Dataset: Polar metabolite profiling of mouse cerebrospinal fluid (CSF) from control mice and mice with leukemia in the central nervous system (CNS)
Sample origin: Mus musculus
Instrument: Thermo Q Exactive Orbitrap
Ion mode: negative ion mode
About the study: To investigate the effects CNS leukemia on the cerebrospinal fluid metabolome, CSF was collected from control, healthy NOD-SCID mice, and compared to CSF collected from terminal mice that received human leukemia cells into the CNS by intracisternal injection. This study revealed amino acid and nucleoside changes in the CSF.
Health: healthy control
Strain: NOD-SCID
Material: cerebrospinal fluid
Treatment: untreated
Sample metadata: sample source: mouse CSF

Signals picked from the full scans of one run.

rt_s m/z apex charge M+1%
744 319.031 4.6e6 - -
744 215.020 2.1e6 - -
744 310.989 2.0e6 1 7
744 257.982 6.7e5 - -
744 153.991 6.6e5 - -
744 315.036 5.9e5 - -
744 309.992 5.1e5 - -
744 90.971 4.9e5 - -
744 73.030 4.5e5 - -
745 249.025 2.1e6 1 9
745 362.074 3.2e6 1 12
745 235.046 4.5e5 - -
745 388.967 4.3e5 1 7
747 381.049 2.1e6 - -
747 270.011 8.2e5 - -
747 380.053 6.1e5 - -
748 116.983 2.9e6 - -
748 313.005 1.8e6 - -
748 197.009 5.9e5 - -
748 239.020 4.8e5 - -
748 154.004 4.4e5 - -
748 352.042 4.0e5 - -
750 390.069 1.5e6 1 15
750 453.090 8.8e5 - -
750 421.063 7.3e5 1 20
750 313.020 4.7e5 - -
750 497.058 4.2e5 1 25
751 237.025 8.9e5 - -
752 321.047 5.2e5 - -
752 393.068 4.7e5 - -
753 335.063 2.8e6 1 12
753 432.127 1.5e6 1 18
753 333.047 7.5e5 1 14
753 144.997 6.1e5 - -
753 423.079 5.4e5 - -
753 300.037 4.1e5 - -
753 247.046 4.0e5 - -
755 382.064 5.9e5 1 23
755 273.062 4.9e5 - -
757 433.063 4.3e5 1 9
758 154.003 5.4e5 - -
758 410.095 5.2e5 - -
758 177.004 4.7e5 - -
759 291.036 1.3e6 - -
760 100.040 2.3e6 - -
760 154.966 1.8e6 - -
760 108.004 1.8e6 - -
760 151.994 6.4e5 - -
760 345.047 6.0e5 - -
760 153.991 5.6e5 - -
760 419.048 3.8e5 - -
761 330.047 2.4e6 - -
761 360.004 1.8e6 - -
761 458.903 1.1e6 1 21
761 257.031 6.4e5 - -
761 320.034 5.7e5 - -
761 200.986 5.1e5 - -
761 135.986 4.1e5 - -
763 125.007 8.1e5 - -
765 461.058 1.8e6 1 22
765 289.020 1.1e6 - -
765 130.999 1.0e6 - -
765 270.992 8.6e5 1 17
765 197.978 6.7e5 - -
765 375.058 5.6e5 - -
765 213.004 5.5e5 - -
765 287.041 4.6e5 - -
765 154.996 4.5e5 - -
765 357.047 4.1e5 - -
765 259.046 3.8e5 - -
765 379.052 3.7e5 - -
766 387.058 1.1e6 1 15
766 201.004 9.7e5 - -
766 277.020 4.2e5 - -
768 259.985 4.5e6 - -
768 169.992 4.1e6 - -
768 393.013 4.1e6 - -
768 364.992 3.0e6 1 15
768 321.028 2.6e6 - -
768 350.043 2.2e6 - -
768 379.033 2.1e6 - -
768 381.049 2.0e6 1 11
768 350.976 2.0e6 1 10
768 276.988 1.9e6 - -
768 512.956 1.6e6 1 23
768 335.043 1.2e6 - -
768 425.039 1.1e6 - -
768 407.028 1.0e6 - -
768 380.053 6.7e5 - -
768 426.938 5.7e5 - -
768 304.996 4.8e5 - -
768 353.053 4.8e5 - -
768 349.023 4.7e5 - -
768 378.038 4.4e5 - -
768 141.997 3.8e5 - -
769 219.015 3.6e6 1 10
769 349.042 2.3e6 - -
769 338.045 1.9e6 1 24
769 304.032 1.1e6 1 19
769 297.026 9.6e5 - -
769 372.058 5.0e5 - -
771 317.052 7.3e5 - -
771 352.053 5.1e5 - -
771 185.009 3.9e5 - -
773 331.031 1.7e6 1 15
773 221.031 6.3e5 - -
773 295.886 4.2e5 - -
773 385.042 3.8e5 1 8
776 257.982 1.9e6 - -
776 423.023 7.1e5 - -
776 321.027 6.2e5 - -
776 265.020 5.8e5 - -
776 134.994 4.9e5 - -
776 393.013 4.5e5 - -
776 163.113 4.4e5 - -
776 116.978 3.7e5 - -
778 256.955 6.4e5 - -
779 137.036 6.4e5 - -
781 261.025 1.3e6 - -
784 216.015 2.1e6 - -
784 237.008 6.9e5 - -
784 248.024 6.3e5 - -
784 204.034 4.8e5 - -
786 172.025 6.6e5 - -
787 362.994 1.0e6 1 14
787 275.013 1.0e6 1 17
787 259.010 6.3e5 - -
790 353.037 5.4e5 1 16
790 320.063 4.5e5 1 25
791 235.010 3.0e6 1 8
791 276.073 3.9e5 1 5
792 117.019 3.0e6 - -
792 145.098 1.9e6 1 8
792 243.015 5.4e5 1 14
794 106.996 4.5e6 - -
794 361.042 2.2e6 1 18
795 239.020 2.6e6 1 13
795 257.982 1.5e6 - -
795 364.991 8.1e5 1 15
795 259.985 6.1e5 - -
795 219.015 1.2e6 - -
795 271.010 1.2e6 1 11
795 321.047 5.3e5 1 16
795 197.009 5.2e5 - -
797 96.970 4.0e6 - -
797 308.034 1.5e6 1 24
797 301.021 1.0e6 - -
797 199.025 3.8e5 - -
798 372.058 8.3e5 1 18
799 159.030 4.0e6 1 6
799 275.041 2.3e6 - -
799 126.056 6.4e5 - -
799 152.035 5.5e5 - -
799 185.009 4.5e5 - -
799 96.977 4.3e5 - -
799 72.993 3.8e5 - -
802 204.999 1.2e6 - -
802 213.004 6.3e5 - -
804 245.031 3.4e6 - -
804 187.025 4.6e5 - -
805 169.014 6.6e5 - -
805 345.047 5.9e5 1 16
805 393.069 3.8e5 - -
807 169.992 4.4e6 - -
807 207.015 2.8e6 - -
807 152.989 2.7e6 - -
807 350.976 2.5e6 - -
807 364.992 2.2e6 1 17
807 259.985 2.2e6 - -
807 110.991 1.3e6 - -
807 228.998 6.9e5 - -
807 351.038 5.5e5 - -
807 426.938 5.1e5 1 21
807 276.988 4.3e5 - -
812 113.978 1.2e6 - -
812 341.052 9.6e5 1 11
812 394.063 4.5e5 1 6
813 198.004 4.3e6 1 8
813 265.020 1.1e6 1 10
813 391.053 8.2e5 1 17
813 333.047 6.1e5 1 16
815 303.036 9.7e5 1 14
815 350.037 4.4e5 - -
816 405.080 5.8e5 1 17
820 215.997 7.4e5 - -
820 259.046 4.0e5 - -
821 183.113 2.3e6 - -
821 131.083 1.6e6 - -
821 174.108 6.0e5 - -
823 96.977 4.5e5 - -
823 431.048 3.7e5 - -
826 287.005 1.2e6 - -
826 210.992 5.9e5 - -
829 306.986 3.1e6 1 14
829 257.982 1.0e6 - -
829 140.983 8.9e5 - -
829 209.009 8.4e5 - -
829 165.019 4.7e5 - -
829 237.125 4.4e5 - -
829 123.902 3.8e5 - -
833 374.046 2.0e6 1 17
833 419.048 8.1e5 - -
833 317.016 6.6e5 1 16
833 257.031 6.0e5 1 12
833 257.982 5.8e5 - -
833 335.063 5.4e5 1 13
834 157.014 6.7e5 - -
836 231.015 1.1e6 1 12
836 225.004 5.4e5 - -
837 437.058 4.2e5 - -
837 334.042 4.0e5 - -
838 137.036 5.2e5 - -
839 359.026 9.0e5 - -
839 283.010 5.9e5 1 13
839 218.031 5.1e5 - -
845 308.026 5.0e5 - -
846 313.005 7.6e5 - -
846 255.015 7.6e5 1 12
851 522.074 4.1e5 1 25
852 343.031 9.5e5 1 15
854 259.010 9.0e5 - -
854 304.032 3.8e5 - -
859 273.025 1.4e6 1 11
859 360.058 1.3e6 1 13
859 198.954 4.5e5 - -
860 228.999 5.8e5 - -
862 173.009 1.7e6 1 7
864 370.042 5.9e5 1 20
865 348.030 6.9e5 1 24
866 414.015 5.9e5 1 17
867 197.009 6.3e5 - -
867 389.037 5.5e5 - -
867 285.026 4.7e5 - -
867 329.052 4.7e5 - -
870 137.036 4.6e5 - -
875 319.031 2.3e6 - -
875 289.020 9.7e5 1 12
875 196.976 9.2e5 - -
877 227.020 2.6e6 - -
877 271.010 1.5e6 - -
879 364.992 2.9e6 1 16
879 257.982 2.4e6 - -
879 351.038 1.6e6 - -
879 259.985 9.4e5 - -
879 321.028 7.4e5 - -
879 350.976 5.8e5 1 14
879 508.910 5.2e5 - -
883 287.005 7.0e5 1 16
883 562.973 4.1e5 - -
885 112.937 4.6e6 - -
885 114.933 3.9e5 - -
886 291.036 4.7e5 - -
886 299.005 1.5e6 1 12
888 149.009 7.1e5 - -
890 137.036 4.5e5 - -
891 118.999 7.4e5 - -
893 194.906 2.0e6 - -
896 116.929 5.8e5 - -
898 325.021 4.5e5 - -
901 228.999 8.3e5 1 8
901 272.883 6.6e5 - -
908 313.020 5.3e5 - -
908 137.036 5.0e5 - -
912 381.988 1.2e6 1 16
916 335.026 1.4e6 1 15
919 214.000 1.2e6 1 10
924 127.004 1.2e6 - -
924 304.998 4.8e5 1 13
925 145.014 3.3e6 - -
925 364.992 1.1e6 1 14
932 378.989 1.6e6 - -
934 411.964 2.5e6 - -
936 412.955 1.3e6 1 19
938 99.009 1.6e6 - -
940 411.999 9.7e5 1 18
940 137.036 4.9e5 - -
942 381.971 8.9e5 1 11
947 444.949 1.9e6 1 18
947 245.954 5.8e5 1 7
948 213.982 3.3e6 - -
948 88.004 1.3e6 - -
948 271.010 3.9e5 1 15
950 96.970 2.5e6 - -
955 184.992 3.7e6 - -
955 231.992 1.6e6 - -
955 242.978 1.0e6 1 8
956 137.036 4.6e5 - -
958 127.004 1.0e6 - -
965 99.009 1.5e6 1 6
965 214.984 7.1e5 1 11
969 129.019 4.2e6 - -
969 96.970 2.8e6 - -
969 75.009 1.8e6 - -
969 127.004 1.0e6 - -
969 241.036 5.0e5 - -
971 111.009 9.1e5 - -
971 166.055 5.6e5 - -
971 137.036 4.9e5 - -
974 127.004 1.0e6 - -
979 147.030 4.1e6 - -
979 117.019 2.2e6 - -
979 88.004 1.5e6 - -
979 96.978 4.1e5 - -
981 364.992 4.1e6 1 17
981 89.024 3.2e6 - -
981 106.996 2.8e6 - -
981 279.053 2.0e6 - -
981 75.009 2.0e6 - -
981 351.038 2.0e6 - -
981 257.982 1.9e6 1 15
981 88.988 1.7e6 - -
981 321.028 1.5e6 - -
981 249.042 1.3e6 - -
981 321.002 9.8e5 - -
981 259.985 6.7e5 - -
981 423.023 5.8e5 - -
981 152.989 4.8e5 - -
981 233.011 4.3e5 - -
981 335.043 4.1e5 - -
981 263.022 3.7e5 - -
982 137.036 4.7e5 - -
984 147.030 3.8e6 - -
984 94.993 4.6e5 - -
987 201.982 4.3e5 - -
989 137.036 4.2e5 - -
995 75.009 1.6e6 - -
998 231.975 1.0e6 1 7
999 88.004 1.3e6 - -
999 123.999 1.3e6 - -
1004 172.958 1.2e6 - -
1004 127.004 9.9e5 - -
1004 137.036 4.5e5 - -
1005 145.014 3.0e6 - -
1005 75.009 1.7e6 - -
1005 364.992 9.2e5 1 15
1005 94.993 5.1e5 - -
1007 257.982 4.0e5 - -
1008 251.016 3.9e5 1 2
1010 106.996 2.6e6 - -
1010 99.009 1.3e6 - -
1010 80.012 6.3e5 - -
1010 127.999 4.8e5 - -
1012 117.019 2.0e6 - -
1012 80.965 1.0e6 - -
1012 109.041 7.9e5 - -
1013 115.004 5.2e5 - -
1017 127.004 8.5e5 - -
1020 140.934 4.9e5 - -
1023 99.009 9.4e5 - -
1023 220.919 8.2e5 - -
1025 286.891 2.3e6 - -
1025 288.888 7.9e5 - -
1025 157.012 7.8e5 - -
1025 248.895 6.6e5 - -
1025 354.860 5.6e5 - -
1025 100.988 4.5e5 - -
1026 180.926 2.7e6 - -
1026 246.898 1.9e6 - -
1026 182.923 9.7e5 - -
1026 162.951 4.5e5 - -
1028 458.827 1.1e6 - -
1028 389.878 6.6e5 - -
1028 171.961 6.5e5 - -
1028 356.905 4.9e5 - -
1029 653.795 4.5e5 - -
1029 190.955 3.6e6 - -
1029 256.927 2.9e6 - -
1029 230.936 2.6e6 - -
1029 352.863 1.9e6 - -
1029 392.855 1.8e6 1 3
1029 508.835 9.4e5 - -
1029 82.975 5.8e5 - -
1029 79.865 4.3e5 - -
1029 440.830 3.9e5 - -
1031 560.819 8.4e5 - -
1031 613.301 1.5e6 1 16
1031 162.953 1.3e6 - -
1031 162.954 1.2e6 - -
1031 74.962 5.5e5 - -
1031 168.962 5.2e5 - -
1031 454.352 4.7e5 - -
1031 838.397 4.7e5 - -
1031 334.870 4.3e5 - -
1033 560.318 1.5e6 - -
1033 614.803 1.4e6 - -
1033 838.063 1.1e6 - -
1033 246.942 1.0e6 - -
1033 185.976 7.0e5 - -
1033 335.398 6.6e5 - -
1033 343.897 6.1e5 - -
1033 228.917 4.9e5 - -
1033 699.776 3.9e5 - -
1034 877.712 3.7e6 - -
1034 908.712 3.7e6 - -
1034 950.692 2.5e6 1 10
1034 983.677 1.6e6 - -
1034 719.266 1.6e6 - -
1034 878.214 1.1e6 - -
1034 792.245 1.1e6 - -
1034 683.444 1.1e6 - -
